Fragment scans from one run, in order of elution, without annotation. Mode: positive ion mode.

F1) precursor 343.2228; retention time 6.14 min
LARGE	153.0699, 233.0343, 251.0463, 327.0778, 328.0743
SMALL	152.0611, 169.0546, 171.0796, 184.0763, 214.1338, 216.0294, 228.0648, 228.0919, 229.1002, 232.9885, 234.0401, 264.2698, 326.9967

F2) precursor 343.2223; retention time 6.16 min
LARGE	153.0683, 233.0349, 251.0437, 327.0746, 328.0807
SMALL	152.0621, 153.0407, 154.0666, 175.0179, 185.0679, 199.1461, 215.0287, 228.0907, 229.0977, 234.0378, 329.0860, 341.2459, 343.2256

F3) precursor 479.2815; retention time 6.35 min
LARGE	189.1646, 245.2276, 381.3161, 382.3159
SMALL	95.0884, 104.1063, 135.1122, 147.1149, 149.1325, 161.0973, 161.1268, 163.1443, 173.1043, 175.1100, 175.1474, 177.1228, 189.1430, 213.1258

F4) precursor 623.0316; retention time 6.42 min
LARGE	393.9700, 415.9710, 455.9859, 475.9921, 477.9915, 540.0045, 558.0169, 623.0319
SMALL	245.9388, 289.9438, 327.0781, 331.9493, 333.9447, 351.9554, 413.9798, 457.9803, 478.9891, 541.0099

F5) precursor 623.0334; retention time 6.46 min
LARGE	331.9534, 393.9704, 455.9826, 475.9885, 477.9872, 540.0029, 558.0179, 623.0325
SMALL	289.9420, 291.9380, 327.0807, 351.9572, 353.9456, 413.9821, 415.9708, 457.9859, 478.9686, 541.0084

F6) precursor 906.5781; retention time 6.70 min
LARGE	337.2460, 462.2656, 463.2732, 478.2642
SMALL	126.0242, 335.2112, 337.1799, 355.2563, 460.2306, 460.2576, 461.2084, 461.2602, 464.2241, 464.2655, 479.2693, 480.2744, 817.5331, 834.5541

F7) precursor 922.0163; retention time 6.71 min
LARGE	301.1380, 922.0258
SMALL	104.1007, 134.9936, 184.0756, 200.9591, 255.2054, 302.1338, 341.2727, 433.2592, 434.2250, 460.2457, 478.2540, 479.2663, 496.2585, 643.9960, 677.9614, 920.4398

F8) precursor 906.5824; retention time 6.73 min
LARGE	335.2358, 337.2583, 460.2510, 461.2560, 462.2670, 463.2766, 478.2617, 479.2583, 480.2718
SMALL	126.0214, 208.0555, 336.2408, 355.2559, 464.2612, 464.2925, 478.1760, 496.2560, 816.5294

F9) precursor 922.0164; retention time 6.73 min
LARGE	301.1354, 460.2523, 478.2607, 922.0160
SMALL	104.0996, 184.0740, 191.1460, 234.1505, 253.2720, 302.1462, 335.2343, 447.2470, 462.2602, 479.2577, 496.2493, 496.2755, 515.1856, 918.4294

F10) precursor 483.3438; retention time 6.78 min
LARGE	483.3445
SMALL	97.0680, 98.9829, 104.1028, 109.1009, 124.9947, 173.0149, 184.0755, 187.1517, 197.1353, 198.0587, 202.1668, 215.1873, 225.1246, 339.2681, 383.3235, 480.3648, 481.3057

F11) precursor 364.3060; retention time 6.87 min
LARGE	364.3036
SMALL	95.0440, 109.1054, 111.0431, 114.0647, 139.0781, 145.1003, 153.0705, 166.0563, 177.9875, 184.0685, 185.1228, 191.0866, 217.0903, 244.1196, 264.2672

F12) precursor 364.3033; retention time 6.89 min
LARGE	364.3000
SMALL	95.0933, 109.1041, 124.0497, 126.0697, 147.1267, 158.9610, 174.9746, 188.9140, 215.1824, 235.1679, 251.1599, 265.2796, 280.2112, 280.8458, 289.1591, 361.3303, 362.2880

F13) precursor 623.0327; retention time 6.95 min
LARGE	393.9718, 413.9709, 415.9701, 455.9873, 475.9926, 477.9864, 540.0042, 541.0067, 558.0218, 623.0335
SMALL	269.9362, 289.9432, 290.9283, 331.9494, 351.9575, 353.9579, 373.9609, 395.9654

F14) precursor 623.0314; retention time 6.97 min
LARGE	393.9675, 413.9789, 455.9849, 475.9931, 477.9924, 540.0059, 558.0136, 623.0316
SMALL	289.9426, 329.9556, 331.9540, 351.9597, 352.9464, 415.9768, 457.9886, 478.9942, 494.0038, 541.0060

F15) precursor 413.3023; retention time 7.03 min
LARGE	97.0637, 107.0848, 119.0856, 135.1162, 147.0794, 149.1324, 159.1111, 161.0976, 163.1104, 173.0960, 175.1100, 177.1279, 199.1447, 277.2164, 278.2188, 367.2998, 395.2914, 413.2985

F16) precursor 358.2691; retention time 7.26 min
LARGE	358.2711
SMALL	135.0803, 138.9836, 145.0995, 146.9883, 150.9826, 154.9635, 163.1567, 169.0010, 172.9904, 178.9823, 191.0287, 217.0180, 221.0350, 223.0276, 227.0540, 280.0515, 301.1351

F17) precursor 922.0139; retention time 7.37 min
LARGE	184.0753, 922.0114
SMALL	160.0766, 263.1261, 301.1285, 309.2195, 325.1822, 331.1314, 342.1352, 349.2129, 355.2636, 361.2042, 423.1191, 462.1910, 478.2575, 840.5253, 840.6531, 841.6293

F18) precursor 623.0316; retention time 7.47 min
LARGE	393.9698, 455.9858, 475.9908, 477.9904, 540.0070, 541.0094, 558.0134, 623.0281
SMALL	289.9460, 331.9499, 349.9674, 351.9610, 353.9506, 413.9731, 415.9708, 457.9754, 478.9859, 559.0200

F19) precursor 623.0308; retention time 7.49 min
LARGE	331.9477, 393.9706, 413.9746, 455.9900, 475.9869, 477.9890, 540.0056, 558.0146, 623.0316
SMALL	204.9750, 287.9428, 351.9592, 353.9602, 395.9673, 415.9730, 416.9733, 457.9814, 541.0024

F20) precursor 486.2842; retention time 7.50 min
LARGE	332.1508, 350.1540, 351.1611
SMALL	121.0307, 137.1008, 286.1377, 288.1516, 290.1084, 304.1228, 304.1508, 333.0857, 333.1520, 334.1345, 375.1452, 465.3463, 486.2898

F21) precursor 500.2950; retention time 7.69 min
LARGE	140.0663, 346.1593, 364.1729
SMALL	107.0910, 141.0747, 150.9883, 192.9781, 213.1667, 225.0388, 233.0659, 248.1104, 294.1439, 300.1424, 318.1692, 347.1452, 365.1437, 365.1785, 381.2768

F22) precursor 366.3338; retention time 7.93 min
LARGE	348.3277, 366.3315
SMALL	137.0474, 140.0376, 140.0994, 145.1001, 151.1026, 163.1096, 180.1340, 184.0762, 264.2393, 305.2901, 320.3289, 321.3193, 331.3065, 349.3172, 350.3051, 364.3112

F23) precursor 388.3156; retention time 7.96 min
LARGE	388.3153
SMALL	386.3671

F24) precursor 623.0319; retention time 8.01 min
LARGE	393.9701, 413.9767, 455.9659, 475.9962, 477.9878, 540.0061, 558.0156, 623.0322
SMALL	269.9252, 331.9566, 333.9515, 351.9493, 415.9703, 416.9665, 455.9900, 457.9923, 539.8959, 541.0084

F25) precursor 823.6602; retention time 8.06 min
LARGE	146.9807, 184.0730, 423.3204, 640.5987
SMALL	185.0728, 355.2571, 381.3014, 423.2108, 423.2468, 424.3271, 441.3291, 641.5627, 641.6107, 764.6006, 765.5487, 765.6024, 820.4590, 821.5594

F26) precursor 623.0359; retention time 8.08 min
LARGE	393.9636, 413.9788, 455.9873, 475.9911, 477.9909, 540.0048, 558.0125, 623.0314
SMALL	204.9708, 269.9403, 287.9425, 331.9550, 351.9599, 353.9554, 395.9741, 415.9742, 457.9827, 540.9907

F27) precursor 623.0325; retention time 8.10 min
LARGE	393.9753, 413.9751, 415.9687, 455.9928, 475.9899, 477.9852, 540.0033, 558.0129, 623.0355
SMALL	289.9451, 331.9552, 333.9538, 351.9566, 391.9729, 395.9614, 478.9776, 541.0146, 559.0182

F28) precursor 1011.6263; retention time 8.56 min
LARGE	1011.6201
SMALL	158.9641, 176.0560, 200.9449, 216.9215, 226.9358, 226.9496, 226.9822, 270.9858, 274.8839, 314.2766, 328.0270, 448.8963, 493.2573, 560.2625, 648.3939, 810.5824, 1009.7103

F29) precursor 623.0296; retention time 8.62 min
LARGE	393.9697, 415.9686, 455.9889, 475.9926, 477.9848, 540.0073, 558.0172, 623.0370
SMALL	216.9260, 226.9512, 248.9842, 289.9463, 292.9257, 309.9506, 331.9576, 351.9622, 352.9263, 541.0156

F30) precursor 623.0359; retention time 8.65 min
LARGE	331.9558, 393.9610, 455.9916, 475.9913, 477.9867, 540.0060, 558.0116, 623.0317
SMALL	216.9261, 226.9549, 291.9330, 329.9651, 351.9560, 413.9583, 415.9705, 457.9722, 478.9853, 541.0059

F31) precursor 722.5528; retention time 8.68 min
LARGE	184.0697, 722.5508
SMALL	140.0654, 200.9535, 206.8968, 216.9162, 226.9370, 252.0405, 270.9765, 282.2769, 285.0088, 336.9468, 356.2713, 437.1620, 542.4424, 627.5266, 664.9370, 720.3961

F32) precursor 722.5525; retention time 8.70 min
LARGE	184.0712, 200.9569, 722.5505
SMALL	104.1112, 158.9657, 181.1131, 215.1780, 216.9226, 218.9216, 244.9718, 253.2431, 301.1409, 310.3067, 355.2406, 441.2923, 562.5162, 578.5325, 719.4380

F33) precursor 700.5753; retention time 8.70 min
LARGE	158.9633, 184.0709, 226.9521, 264.2181, 264.2676, 265.2719, 282.2661
SMALL	120.9626, 200.9595, 216.9238, 223.0717, 252.2556, 253.2657, 301.1421, 362.9216, 502.5083, 520.4703, 578.5091

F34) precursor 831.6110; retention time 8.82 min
LARGE	184.0745, 216.9192, 226.9511, 831.6141
SMALL	144.0571, 146.9904, 184.0383, 185.0621, 200.9430, 218.9210, 265.2345, 469.3188, 649.5106, 650.5890, 651.5903, 652.5810, 774.4714, 776.5974

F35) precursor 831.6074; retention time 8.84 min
LARGE	146.9749, 184.0717, 226.9504, 831.6087
SMALL	124.9900, 158.9651, 185.0745, 216.9214, 218.9154, 232.9086, 264.2759, 271.9022, 336.9243, 352.9073, 356.0782, 362.8865, 469.3170, 776.6035

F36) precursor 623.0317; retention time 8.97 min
LARGE	158.9664, 216.9232, 226.9492, 269.9330, 341.2466, 373.9577, 393.9678, 413.9814, 415.9659, 455.9891, 457.9796, 475.9946, 477.9868, 540.0078, 558.0198, 623.0320
SMALL	125.9901, 559.0168

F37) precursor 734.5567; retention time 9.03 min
LARGE	184.0735, 200.9521
SMALL	135.0005, 158.9669, 185.0759, 196.8813, 198.8631, 216.9239, 218.9206, 226.9468, 241.0697, 270.9693, 336.9354, 344.8725, 394.8859, 608.4854

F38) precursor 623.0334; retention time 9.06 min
LARGE	158.9623, 216.9216, 226.9517, 351.9526, 393.9711, 413.9829, 415.9741, 455.9904, 475.9911, 477.9766, 540.0054, 541.0018, 558.0057, 623.0240
SMALL	200.9456, 291.9347, 457.9912, 559.0096

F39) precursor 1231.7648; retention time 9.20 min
LARGE	1118.6398, 1119.6593, 1157.6924, 1158.7015, 1159.6997, 1175.7192, 1176.6885, 1198.7727, 1199.7917, 1231.7797
SMALL	226.9562, 259.1681, 1026.6284, 1156.6753, 1156.7534, 1158.5764, 1160.6528, 1200.7711

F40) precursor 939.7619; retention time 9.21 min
LARGE	226.9519, 939.7736
SMALL	158.9606, 200.9524, 214.9032, 260.9561, 284.9295, 319.2095, 344.2070, 492.0612, 643.5182, 647.5574, 655.4763, 868.7111, 936.6314, 937.5505, 937.7045

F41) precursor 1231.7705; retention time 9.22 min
LARGE	1119.6099, 1157.6967, 1158.7002, 1159.7047, 1175.7178, 1198.7946, 1199.7656, 1231.7706
SMALL	954.5367, 993.6154, 1117.6284, 1118.6235, 1120.6729, 1156.6656, 1157.5656, 1176.7119, 1198.7346, 1199.7014

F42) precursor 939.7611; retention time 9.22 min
LARGE	939.7590
SMALL	226.9545, 294.9299, 319.2261, 320.2177, 337.2362, 342.8624, 579.9952, 641.4921, 642.5154, 643.4827, 644.4162, 655.4999, 657.4649, 935.6845, 937.6139, 937.7300, 937.8835

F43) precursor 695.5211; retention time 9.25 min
LARGE	413.2644, 414.2683, 695.5228
SMALL	95.0694, 226.9478, 413.1364, 414.2013, 415.2701, 625.4904, 693.4272

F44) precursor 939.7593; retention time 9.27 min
LARGE	939.7669
SMALL	158.9594, 167.1409, 226.9496, 319.2094, 321.2087, 435.2500, 641.5109, 642.5251, 643.5225, 644.5251, 655.4672, 655.5055, 657.4908, 819.5440, 936.6845, 937.6476, 937.7569

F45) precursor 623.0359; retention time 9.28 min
LARGE	158.9615, 216.9209, 226.9495, 266.9203, 331.9499, 351.9512, 393.9384, 393.9662, 415.9696, 455.9802, 475.9847, 477.9951, 478.9720, 539.9980, 558.0131, 623.0350
SMALL	99.9947, 289.9387

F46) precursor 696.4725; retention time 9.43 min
LARGE	560.4913, 561.4970
SMALL	158.9646, 173.9674, 200.9542, 216.9227, 218.9151, 226.9199, 226.9476, 311.2975, 359.8614, 413.2655, 428.9784, 561.2558, 562.4310, 562.4749, 562.5128, 569.3576

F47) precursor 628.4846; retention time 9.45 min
LARGE	158.9609, 226.9503, 560.5046, 561.4984
SMALL	162.0512, 200.9538, 216.9254, 218.9178, 242.8364, 500.2810, 560.3983, 561.4149, 562.5157

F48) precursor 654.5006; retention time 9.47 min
LARGE	586.5161, 587.5209
SMALL	135.0011, 158.9673, 200.9531, 206.8996, 216.8923, 216.9225, 218.9200, 226.9476, 244.9876, 277.8806, 312.0432, 586.3092, 586.4088, 588.5004, 588.5350, 651.4526

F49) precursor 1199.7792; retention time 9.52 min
LARGE	1199.7777
SMALL	226.9370, 564.2391, 653.0316, 676.3331, 729.2576, 730.2963, 785.3198, 1197.7548

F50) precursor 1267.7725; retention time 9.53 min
LARGE	1199.7699, 1200.7845, 1201.7838
SMALL	1197.7783, 1200.6106, 1200.8965, 1201.7137, 1202.7222, 1202.7850, 1267.7751

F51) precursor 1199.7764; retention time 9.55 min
LARGE	1199.7772
SMALL	206.9786, 239.0637, 619.2903, 661.1799, 732.4219, 1197.7577

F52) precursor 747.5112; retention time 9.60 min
LARGE	200.9514, 216.9230, 226.9497, 327.2249, 328.2335, 419.2506, 420.2505, 437.2600, 701.5078, 702.5056
SMALL	218.9093, 270.9803, 327.1190, 419.1371, 419.1682, 420.2133, 438.2531, 438.2924

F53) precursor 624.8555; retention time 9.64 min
LARGE	158.9647, 216.9196, 226.9459, 540.0004, 622.0258, 623.0330
SMALL	125.9932, 218.9223, 247.9423, 329.9668, 393.9695, 413.9556, 413.9821, 455.9966, 475.9799, 477.9916, 558.0181, 622.9623

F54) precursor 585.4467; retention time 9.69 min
LARGE	585.4474
SMALL	135.0043, 158.9635, 184.8569, 190.9349, 216.9196, 243.9404, 269.9484, 303.1834, 333.1647, 388.7260, 529.3787, 530.3572, 530.3908, 534.5161, 535.4963, 543.4653, 545.4382

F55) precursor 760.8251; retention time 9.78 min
LARGE	158.9641, 184.0740, 216.9221, 218.9231, 226.9512, 352.8935, 420.8769
SMALL	159.0049, 200.9537, 226.9070, 227.9610, 270.9748, 284.9200, 286.0454, 354.8914, 386.8443, 422.8819, 490.8550

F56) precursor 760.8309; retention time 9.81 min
LARGE	158.9657, 184.0716, 216.9252, 226.9518
SMALL	134.9939, 200.9500, 218.9147, 226.8914, 227.9322, 227.9599, 284.8935, 284.9205, 294.9261, 304.0027, 352.8836, 354.8907, 420.8716, 430.9196

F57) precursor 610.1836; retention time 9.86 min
LARGE	135.0035, 167.0527, 200.9538, 225.0412, 239.0950, 240.0980, 267.0077, 270.9759, 283.2624, 285.0104, 299.0588, 303.0178, 355.0685, 356.0710, 357.0675, 415.0385, 418.9814
SMALL	287.0148

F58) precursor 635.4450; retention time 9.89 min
LARGE	158.9619, 226.9518, 243.1344, 635.4468
SMALL	200.9386, 206.8979, 216.9286, 243.1019, 244.1364, 283.2609, 294.9376, 301.1545, 362.9326, 578.3895, 605.3777, 620.4225, 633.1540, 633.9028

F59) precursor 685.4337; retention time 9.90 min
LARGE	685.4345

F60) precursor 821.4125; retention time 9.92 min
LARGE	685.4348, 686.4406
SMALL	154.1448, 156.1244, 157.0841, 158.0661, 216.9203, 218.9221, 226.9520, 352.8822, 410.8165, 685.2634, 686.1909, 686.2921, 687.3350, 687.4512, 688.4510, 726.4644

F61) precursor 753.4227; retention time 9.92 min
LARGE	685.4351, 686.4373
SMALL	158.9625, 206.8978, 216.9222, 218.9165, 226.9546, 270.9884, 377.2170, 495.2292, 551.3306, 685.2261, 685.2969, 685.8754, 686.2936, 687.4448

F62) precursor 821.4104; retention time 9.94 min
LARGE	226.9478, 685.4312, 686.4263
SMALL	157.0810, 158.9586, 200.9615, 206.8997, 216.9247, 218.9204, 298.0113, 342.8740, 410.8604, 412.8150, 420.8783, 685.2325, 685.2795, 686.3151, 687.4451

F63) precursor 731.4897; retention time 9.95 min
LARGE	686.4305, 687.4422, 688.4483
SMALL	134.9955, 208.8887, 216.9248, 218.9246, 226.9514, 270.9787, 313.0578, 325.2054, 327.1857, 551.2567, 607.3877, 686.2911, 687.3182, 688.2766, 689.4594

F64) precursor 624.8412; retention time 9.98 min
LARGE	158.9653, 216.9196, 218.9202, 226.9503, 622.0267, 623.0079
SMALL	176.0717, 200.9497, 294.9377, 393.9486, 415.9576, 475.9783, 477.9902, 540.0092, 558.0262, 621.4222, 621.9400, 623.0393

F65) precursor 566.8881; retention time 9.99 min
LARGE	158.9635, 226.9514, 264.2663
SMALL	159.9713, 213.0159, 216.9188, 226.8826, 227.9608, 246.1152, 252.2672, 264.1784, 265.2724, 282.2352, 282.2831, 284.2603, 284.2976, 311.2946, 455.2584

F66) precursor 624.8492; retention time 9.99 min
LARGE	158.9637, 216.9224, 218.9189, 226.9498, 539.9949, 622.0238, 623.0297
SMALL	286.0294, 331.9514, 352.8889, 354.9026, 393.9677, 413.9764, 415.9701, 455.9876, 476.0172, 478.0060, 558.0201

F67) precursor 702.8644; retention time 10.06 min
LARGE	158.9648, 184.0685, 226.9484
SMALL	176.0656, 185.1027, 216.9203, 227.9548, 270.9696, 294.9330, 306.8773, 312.0449, 362.9201, 430.8949, 699.5134

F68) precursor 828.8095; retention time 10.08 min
LARGE	158.9633, 216.9194, 218.9202, 226.9484, 294.9372, 352.8984, 420.8763
SMALL	159.9620, 184.0744, 200.9474, 226.9008, 228.9550, 270.9762, 284.8982, 302.2123, 354.8987, 362.9299, 422.8705

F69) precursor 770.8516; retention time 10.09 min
LARGE	158.9628, 226.9496, 294.9392, 362.9258
SMALL	115.9668, 146.9717, 162.0464, 176.0604, 184.0767, 216.9241, 227.9459, 312.0299, 315.0050, 329.2341, 370.9123, 419.2317, 430.8981, 703.5547

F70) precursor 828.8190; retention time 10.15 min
LARGE	158.9654, 216.9245, 226.9527, 352.8978, 362.9337
SMALL	134.9947, 218.9211, 284.9130, 286.9119, 294.9374, 301.1528, 352.8500, 362.8929, 420.8859, 422.8912, 488.8693, 559.9466, 825.6790

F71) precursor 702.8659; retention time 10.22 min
LARGE	158.9619, 226.9510
SMALL	162.0423, 184.0719, 200.9510, 216.9252, 218.9181, 228.9563, 284.8995, 294.9377, 299.1196, 304.1437, 311.0037, 362.9282, 430.9161, 495.6807, 566.8346, 686.8199

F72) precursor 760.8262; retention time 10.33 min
LARGE	158.9620, 216.9216, 218.9162, 226.9501, 352.8947
SMALL	184.0779, 200.9530, 227.9514, 228.9474, 284.9130, 294.9193, 294.9487, 354.8574, 362.9244, 420.8371, 420.8827, 422.8706, 757.6088

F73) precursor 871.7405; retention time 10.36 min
LARGE	226.9513, 869.7275, 871.7355
SMALL	122.9838, 135.0036, 158.9673, 216.9263, 293.2058, 294.9415, 321.2366, 322.2353, 404.9039, 551.5022, 613.4812, 615.4931, 616.4729, 616.5159, 804.4624

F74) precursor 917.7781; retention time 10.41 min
LARGE	216.9182, 226.9545, 339.2495, 915.7645, 917.7794
SMALL	121.0992, 218.9150, 226.9008, 239.9980, 336.2223, 337.1831, 337.2376, 631.5044, 659.5226, 782.5696, 846.4474, 914.7371, 915.6602

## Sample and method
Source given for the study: animalia
Acquired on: maXis
Preparation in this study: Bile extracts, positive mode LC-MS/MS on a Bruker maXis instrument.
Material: bile
Method: positive mode LC-MS/MS, maXis
Study: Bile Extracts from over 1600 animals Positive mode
